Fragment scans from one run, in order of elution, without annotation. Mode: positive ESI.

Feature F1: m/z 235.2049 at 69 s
s [> 25 %]: m/z 159.080, 163.040, 173.021, 189.051, 191.102, 217.048
m [5–25 %]: m/z 121.157, 137.075, 158.015, 160.061, 161.045, 175.036, 176.118, 193.082, 207.149, 215.022
w [≤ 5 %]: m/z 131.149, 177.061, 205.211

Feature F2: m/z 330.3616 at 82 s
s [> 25 %]: m/z 313.222
m [5–25 %]: m/z 237.209, 275.118, 295.134, 306.953, 307.988, 328.369
w [≤ 5 %]: m/z 171.084, 238.209, 308.778, 325.303

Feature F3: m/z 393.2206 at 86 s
s [> 25 %]: m/z 267.170, 268.176, 365.967, 376.256
m [5–25 %]: m/z 148.870, 149.051, 150.005, 156.085, 159.028, 166.994, 169.084, 215.152, 243.022, 249.051, 269.165, 279.020, 335.233, 336.329, 365.001, 367.818, 369.066, 370.201, 371.054, 373.010, 374.077, 375.228, 376.027, 377.234

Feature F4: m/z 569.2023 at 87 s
s [> 25 %]: m/z 334.088, 335.108, 336.114
m [5–25 %]: m/z 274.036, 332.079, 332.993, 334.220, 337.198, 440.969, 498.397, 510.134, 516.844, 531.967, 533.022, 547.830, 549.877, 550.128, 550.886, 551.919, 552.237, 553.109, 566.835
w [≤ 5 %]: m/z 394.367, 468.220, 528.750, 540.328, 541.991, 554.678

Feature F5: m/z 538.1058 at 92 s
s [> 25 %]: m/z 477.008, 496.030, 504.982, 505.995, 521.038, 522.985
m [5–25 %]: m/z 398.928, 419.491, 449.098, 459.209, 461.038, 462.101, 478.067, 479.113, 490.030, 490.959, 492.065, 495.054, 504.120, 509.003, 511.178, 520.017, 522.029, 522.619, 524.076, 526.399, 528.836, 530.274

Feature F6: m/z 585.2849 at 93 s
s [> 25 %]: m/z 456.968, 457.975
m [5–25 %]: m/z 286.916, 328.987, 332.135, 334.135, 336.091, 350.022, 397.928, 426.013, 426.980, 428.040, 459.044, 522.058, 523.034, 524.043, 525.130, 527.208, 556.928, 557.678, 564.516, 565.832, 566.143, 567.057, 567.966, 569.142, 570.372
w [≤ 5 %]: m/z 541.522

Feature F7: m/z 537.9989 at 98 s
s [> 25 %]: m/z 477.029, 504.983, 521.060, 523.027, 523.943
m [5–25 %]: m/z 302.920, 336.007, 440.929, 451.050, 453.803, 456.922, 461.068, 475.923, 477.971, 478.990, 480.266, 482.034, 491.366, 492.018, 493.390, 493.945, 494.998, 496.011, 502.893, 510.188, 520.100, 520.494, 528.167

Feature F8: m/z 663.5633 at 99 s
s [> 25 %]: m/z 495.240, 551.240, 552.203, 607.347
m [5–25 %]: m/z 336.164, 419.337, 449.907, 496.234, 497.189, 522.102, 522.942, 553.397, 559.772, 571.932, 586.429, 588.227, 607.715, 608.218, 609.343, 615.616, 620.092, 629.120, 635.283, 643.994, 644.877, 646.401, 652.737, 659.334

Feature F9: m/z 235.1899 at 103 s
s [> 25 %]: m/z 159.067, 189.026, 191.080, 192.986, 217.012
m [5–25 %]: m/z 120.996, 129.002, 131.100, 135.055, 139.084, 149.071, 151.016, 160.914, 163.029, 164.873, 165.051, 173.047, 175.109, 176.028, 178.147, 192.104, 203.053, 205.058, 206.084, 207.059, 216.104
w [≤ 5 %]: m/z 105.053, 136.985

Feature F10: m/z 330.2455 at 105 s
s [> 25 %]: m/z 306.978, 313.261
m [5–25 %]: m/z 241.181, 265.162, 267.085, 295.046, 308.003, 309.054, 310.247, 311.136, 312.113, 314.167, 314.678, 326.994, 327.201, 327.778, 327.961, 328.357
w [≤ 5 %]: m/z 187.084, 262.866, 271.334, 285.201, 307.371, 324.967, 325.757

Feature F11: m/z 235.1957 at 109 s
s [> 25 %]: m/z 159.074, 163.097, 173.194, 189.088, 191.041, 193.001, 216.991
m [5–25 %]: m/z 131.055, 133.052, 134.997, 136.995, 148.981, 157.022, 158.075, 161.147, 165.077, 175.049, 176.178, 178.039, 185.159, 189.995, 192.039, 192.246, 205.012, 207.245, 215.141, 216.245, 220.014

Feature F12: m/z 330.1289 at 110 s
s [> 25 %]: m/z 306.941, 313.179, 313.366
m [5–25 %]: m/z 187.069, 190.022, 193.084, 227.178, 237.133, 253.030, 256.986, 261.303, 285.023, 291.187, 295.162, 304.959, 305.959, 307.978, 310.038, 310.679, 311.121, 312.143, 326.236, 326.688
w [≤ 5 %]: m/z 112.053, 255.228, 272.186, 301.217

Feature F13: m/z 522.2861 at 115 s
s [> 25 %]: m/z 507.020, 508.010
m [5–25 %]: m/z 463.031, 479.056, 508.999

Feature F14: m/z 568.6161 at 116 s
s [> 25 %]: m/z 334.130, 335.091, 336.083
m [5–25 %]: m/z 207.053, 211.954, 238.027, 254.961, 283.972, 330.137, 332.125, 333.113, 343.922, 356.369, 363.431, 430.084, 438.834, 485.147, 493.139, 508.003, 513.338, 523.895, 533.974, 547.459, 548.553, 550.878, 551.112, 552.121, 552.621

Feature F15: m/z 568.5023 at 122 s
s [> 25 %]: m/z 334.118, 335.126
m [5–25 %]: m/z 198.058, 253.054, 330.336, 332.096, 333.169, 336.108, 341.829, 354.273, 440.183, 480.853, 486.059, 510.113, 511.124, 521.150, 526.143, 526.951, 532.032, 538.008, 540.260, 549.504, 550.250, 550.672, 551.123, 557.921, 558.428, 559.116

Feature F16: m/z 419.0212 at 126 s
s [> 25 %]: m/z 383.070, 400.074, 401.107
m [5–25 %]: m/z 149.041, 151.083, 187.070, 239.158, 240.990, 263.026, 269.084, 299.960, 356.111, 359.210, 372.037, 384.118, 390.207, 396.708, 402.032, 409.117, 415.772, 417.136, 417.415
w [≤ 5 %]: m/z 215.084, 335.147, 357.121, 399.040, 403.828, 408.743

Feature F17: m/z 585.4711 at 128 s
s [> 25 %]: m/z 456.970, 457.957
m [5–25 %]: m/z 302.151, 319.961, 332.085, 334.138, 337.184, 372.460, 373.149, 377.007, 459.021, 483.678, 494.879, 496.178, 521.100, 521.920, 523.875, 525.945, 543.502, 546.749, 548.000, 565.801, 566.650, 567.097, 567.984, 569.156, 572.986, 575.242

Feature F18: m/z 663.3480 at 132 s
s [> 25 %]: m/z 495.253, 551.238, 607.269
m [5–25 %]: m/z 336.093, 380.030, 467.240, 496.236, 510.523, 516.511, 522.003, 552.336, 585.147, 599.022, 600.102, 601.914, 608.209, 608.466, 623.436, 627.785, 630.428, 631.084, 632.790, 638.916, 640.949, 641.651, 642.625, 644.457, 655.145

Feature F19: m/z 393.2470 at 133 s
s [> 25 %]: m/z 149.011, 267.092, 268.134, 269.147, 335.175, 365.946, 376.241
m [5–25 %]: m/z 167.044, 211.241, 249.178, 251.138, 260.245, 278.715, 292.211, 293.272, 329.209, 349.650, 351.065, 352.097, 363.160, 366.977, 368.859, 370.110, 371.951, 377.153, 377.313, 379.034, 379.280

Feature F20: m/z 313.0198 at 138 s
s [> 25 %]: m/z 108.960, 123.152, 125.053, 133.073, 137.053, 146.991, 151.175, 164.959, 172.209, 216.834, 224.972, 227.057, 230.053, 239.116, 242.975, 249.053, 252.983, 254.099, 257.203, 265.080, 266.053, 269.084, 284.109, 290.971, 293.031, 293.236, 295.877, 297.147

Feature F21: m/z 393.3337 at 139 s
s [> 25 %]: m/z 267.109, 268.134, 375.221
m [5–25 %]: m/z 175.053, 199.171, 226.966, 241.040, 251.122, 269.057, 269.277, 279.038, 283.129, 301.715, 320.116, 333.178, 335.339, 336.134, 366.015, 366.829, 367.684, 368.840, 369.342, 369.837, 370.822, 372.948, 374.380, 376.156, 376.347

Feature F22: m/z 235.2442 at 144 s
s [> 25 %]: m/z 159.060, 189.076, 191.021, 217.080
m [5–25 %]: m/z 120.968, 131.155, 135.141, 146.990, 149.100, 161.042, 163.002, 165.022, 173.129, 175.043, 176.064, 191.987, 192.835, 193.072, 204.949, 205.929, 206.896
w [≤ 5 %]: m/z 203.081

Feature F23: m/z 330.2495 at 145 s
s [> 25 %]: m/z 306.926, 313.272
m [5–25 %]: m/z 119.147, 125.152, 187.061, 216.899, 236.147, 237.076, 239.114, 255.092, 272.710, 293.142, 295.333, 307.911, 309.905, 310.866, 311.176, 311.374, 312.213, 314.025, 327.324, 328.178

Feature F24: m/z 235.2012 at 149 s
s [> 25 %]: m/z 159.096, 173.094, 189.064, 190.998, 193.021, 217.028
m [5–25 %]: m/z 113.115, 121.115, 131.138, 135.017, 149.138, 157.912, 160.044, 163.076, 165.022, 166.178, 173.912, 175.085, 175.959, 191.141, 191.851, 192.071, 198.969, 205.087, 207.051, 214.992, 220.053
w [≤ 5 %]: m/z 190.241

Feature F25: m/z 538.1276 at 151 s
s [> 25 %]: m/z 476.996, 478.968, 491.981, 495.006, 495.994, 504.949, 519.082, 520.022, 520.650, 520.989, 521.917, 522.927, 524.015
m [5–25 %]: m/z 255.303, 370.678, 458.084, 458.741, 463.036, 463.951, 464.834, 474.772, 477.964, 500.429, 506.143, 514.334, 521.195, 524.921, 528.834

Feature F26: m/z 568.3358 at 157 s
s [> 25 %]: m/z 334.089, 335.104
m [5–25 %]: m/z 197.053, 256.227, 261.788, 263.803, 282.047, 308.891, 318.116, 332.010, 333.031, 336.000, 379.679, 393.928, 441.006, 441.954, 466.959, 500.779, 507.981, 509.110, 521.941, 530.281, 532.117, 537.926, 550.157, 552.068, 552.834, 553.463

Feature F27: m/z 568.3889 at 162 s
s [> 25 %]: m/z 334.111, 335.128, 336.078
m [5–25 %]: m/z 212.134, 257.960, 331.109, 332.053, 333.158, 387.116, 404.024, 420.116, 445.431, 455.814, 490.834, 493.680, 494.801, 501.709, 504.897, 508.061, 512.876, 513.157, 527.607, 528.932, 541.898, 550.084, 550.328, 550.959, 556.303

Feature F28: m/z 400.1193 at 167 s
s [> 25 %]: m/z 311.126, 344.039, 372.002, 381.071, 383.050, 383.266, 385.035
m [5–25 %]: m/z 147.040, 267.962, 293.115, 301.178, 309.241, 312.121, 313.928, 320.336, 322.022, 325.930, 329.221, 330.959, 331.937, 339.056, 345.960, 353.097, 357.004, 365.108, 375.153, 380.002, 382.004

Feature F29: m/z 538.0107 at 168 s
s [> 25 %]: m/z 492.059, 504.935, 519.990, 521.009, 523.031, 524.011
m [5–25 %]: m/z 283.178, 318.069, 338.144, 344.140, 354.898, 448.982, 462.974, 472.084, 474.951, 476.126, 479.068, 493.078, 496.054, 501.887, 505.800, 509.853, 518.078, 518.999, 519.405, 521.935, 522.101, 535.786

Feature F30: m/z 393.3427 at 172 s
s [> 25 %]: m/z 268.096, 269.133, 367.421
m [5–25 %]: m/z 149.050, 169.053, 183.107, 192.960, 226.127, 242.045, 249.120, 280.011, 312.834, 335.181, 347.124, 351.806, 352.099, 364.989, 365.863, 366.983, 369.410, 371.243, 373.370, 374.063, 375.137, 376.005, 376.907, 377.363, 387.773

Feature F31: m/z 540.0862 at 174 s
s [> 25 %]: m/z 269.116, 292.834, 307.933, 312.835, 414.927, 420.115, 430.007, 442.428, 451.953, 463.897, 477.962, 485.198, 493.172, 494.129, 496.068, 497.876, 501.175, 511.712, 515.004, 520.089, 520.683, 520.949, 522.025, 523.062, 524.003, 529.992, 533.933, 536.258

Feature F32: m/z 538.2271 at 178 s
s [> 25 %]: m/z 464.042, 477.004, 478.112, 495.961, 504.980, 506.034, 519.197, 519.854, 520.036, 521.103, 521.978, 522.982
m [5–25 %]: m/z 412.145, 460.054, 463.081, 478.966, 483.010, 491.997, 494.776, 506.896, 516.023, 517.989, 518.947, 521.575, 523.417, 524.030, 527.357, 532.652

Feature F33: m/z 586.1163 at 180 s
s [> 25 %]: m/z 457.005, 457.999
m [5–25 %]: m/z 362.897, 426.889, 458.984, 466.086, 472.180, 513.155, 514.150, 521.815, 538.140, 538.803, 539.566, 540.146, 543.107, 544.207, 546.682, 549.022, 550.017, 554.573, 557.967, 564.657, 565.863, 566.297, 567.060, 567.842, 568.158, 568.710

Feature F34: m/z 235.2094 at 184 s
s [> 25 %]: m/z 189.043, 191.076, 217.086
m [5–25 %]: m/z 135.046, 159.084, 163.126, 165.123, 173.064, 175.015, 187.084, 192.061, 193.029, 205.112, 215.029
w [≤ 5 %]: m/z 109.084, 148.991, 177.115, 216.086, 219.053

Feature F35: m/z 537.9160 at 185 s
s [> 25 %]: m/z 271.116, 373.939, 453.010, 458.306, 477.111, 477.989, 478.990, 492.070, 493.052, 502.055, 505.008, 506.064, 518.198, 518.678, 520.011, 521.043, 522.976, 526.777
m [5–25 %]: m/z 211.240, 273.036, 334.161, 420.678, 461.198, 475.243, 509.713, 516.497, 519.687, 523.996

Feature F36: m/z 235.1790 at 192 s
s [> 25 %]: m/z 159.120, 173.006, 175.134, 188.991, 189.193, 190.880, 191.103, 193.086, 205.010, 207.133, 217.000
m [5–25 %]: m/z 117.116, 136.896, 144.866, 148.977, 151.022, 158.022, 163.135, 176.042, 176.968, 185.022, 192.098, 204.022, 205.145, 215.056, 215.886, 216.051, 219.966

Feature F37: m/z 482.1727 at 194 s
s [> 25 %]: m/z 464.026, 465.013
m [5–25 %]: m/z 448.955, 465.987, 466.969
w [≤ 5 %]: m/z 463.129, 467.964

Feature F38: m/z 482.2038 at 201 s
s [> 25 %]: m/z 464.003, 464.977
m [5–25 %]: m/z 204.962, 247.022, 310.143, 334.155, 395.428, 421.854, 435.954, 442.421, 445.116, 451.262, 458.824, 462.179, 462.767, 462.944, 465.989, 466.944, 467.124, 474.804, 476.884
w [≤ 5 %]: m/z 215.116, 331.836, 335.929, 423.010, 440.019, 446.274, 477.679

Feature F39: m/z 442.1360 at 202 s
s [> 25 %]: m/z 216.866, 285.209, 310.076, 310.932, 315.240, 335.105, 336.140, 344.024, 362.053, 369.772, 382.984, 388.022, 397.057, 398.071, 400.373, 407.464, 408.112, 409.147, 410.985, 413.446, 414.042, 422.119, 422.740, 423.006, 424.044, 425.145, 425.962, 429.929

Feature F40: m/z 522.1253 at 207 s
s [> 25 %]: m/z 507.015, 507.988
m [5–25 %]: m/z 463.094, 479.005, 508.986
w [≤ 5 %]: m/z 464.042, 504.065

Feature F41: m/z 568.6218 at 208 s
s [> 25 %]: m/z 334.098, 335.074
m [5–25 %]: m/z 249.991, 251.053, 270.022, 330.140, 332.038, 333.062, 336.085, 429.494, 452.931, 464.904, 475.848, 505.086, 506.032, 520.879, 521.917, 523.114, 527.147, 529.058, 530.812, 532.122, 536.824, 550.012, 550.209, 550.992, 551.730, 552.039

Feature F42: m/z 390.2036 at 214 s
s [> 25 %]: m/z 149.015, 371.103, 371.841, 372.173
m [5–25 %]: m/z 167.105, 196.231, 228.991, 243.084, 259.026, 273.053, 274.140, 279.008, 283.342, 291.068, 312.994, 326.143, 329.806, 349.928, 352.336, 367.182, 368.931, 369.936, 370.134, 373.095, 373.917, 376.259, 382.992, 387.882

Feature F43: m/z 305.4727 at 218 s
s [> 25 %]: m/z 269.014, 287.040
m [5–25 %]: m/z 119.091, 204.981, 221.011, 222.926, 235.061, 241.024, 259.048, 270.003, 277.103, 288.040
w [≤ 5 %]: m/z 207.022, 241.960, 243.019

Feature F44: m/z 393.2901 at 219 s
s [> 25 %]: m/z 216.041, 300.073, 361.080, 375.093
m [5–25 %]: m/z 217.038, 301.054, 333.072, 343.100, 376.056
w [≤ 5 %]: m/z 268.127

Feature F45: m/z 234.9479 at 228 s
s [> 25 %]: m/z 175.062, 189.029, 191.026, 205.063, 215.067, 217.088
m [5–25 %]: m/z 107.071, 121.124, 157.104, 163.019, 173.091, 174.120, 176.004, 187.009, 193.054
w [≤ 5 %]: m/z 147.164, 159.096, 171.054, 192.001, 217.928

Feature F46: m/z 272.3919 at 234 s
s [> 25 %]: m/z 109.115, 148.990, 171.178, 199.124, 211.009, 213.128, 227.133, 238.959, 243.031, 245.072, 249.959, 253.052, 254.078, 255.116, 255.976, 257.803
m [5–25 %]: m/z 120.928, 144.021, 152.178, 182.054, 187.082, 199.959, 204.991, 206.990, 216.834, 234.945, 242.053, 243.901

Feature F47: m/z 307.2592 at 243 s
s [> 25 %]: m/z 289.032
m [5–25 %]: m/z 111.083, 247.026, 271.057, 290.063

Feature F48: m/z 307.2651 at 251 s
s [> 25 %]: m/z 289.056
m [5–25 %]: m/z 111.079, 246.963, 271.067, 287.021, 288.054, 290.088
w [≤ 5 %]: m/z 194.976, 261.063

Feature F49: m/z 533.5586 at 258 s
s [> 25 %]: m/z 171.041, 177.011, 189.040, 215.047, 221.068, 239.109, 283.112, 295.164, 339.218, 427.142, 445.222, 446.242, 489.179, 497.020, 514.051, 516.083
m [5–25 %]: m/z 233.140, 251.026, 265.056, 401.220, 416.974, 470.056, 490.198, 495.932, 501.272, 508.861, 515.043, 517.086

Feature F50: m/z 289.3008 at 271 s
s [> 25 %]: m/z 205.011, 232.971, 271.046
m [5–25 %]: m/z 229.046, 243.029, 247.025
w [≤ 5 %]: m/z 253.066

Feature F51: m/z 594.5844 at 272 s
s [> 25 %]: m/z 577.247, 578.224
m [5–25 %]: m/z 271.022, 421.035, 427.163, 553.082, 559.078, 576.083, 579.212
w [≤ 5 %]: m/z 340.999, 409.029, 439.024, 541.059

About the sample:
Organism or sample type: Fungi
Mass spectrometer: amaZon X
Preparation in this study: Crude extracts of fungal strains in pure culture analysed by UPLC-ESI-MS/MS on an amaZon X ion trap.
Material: crude extract of pure fungal culture
Setting: root endosphere isolate
Method: UPLC-ESI-MS/MS, amaZon X
Dataset: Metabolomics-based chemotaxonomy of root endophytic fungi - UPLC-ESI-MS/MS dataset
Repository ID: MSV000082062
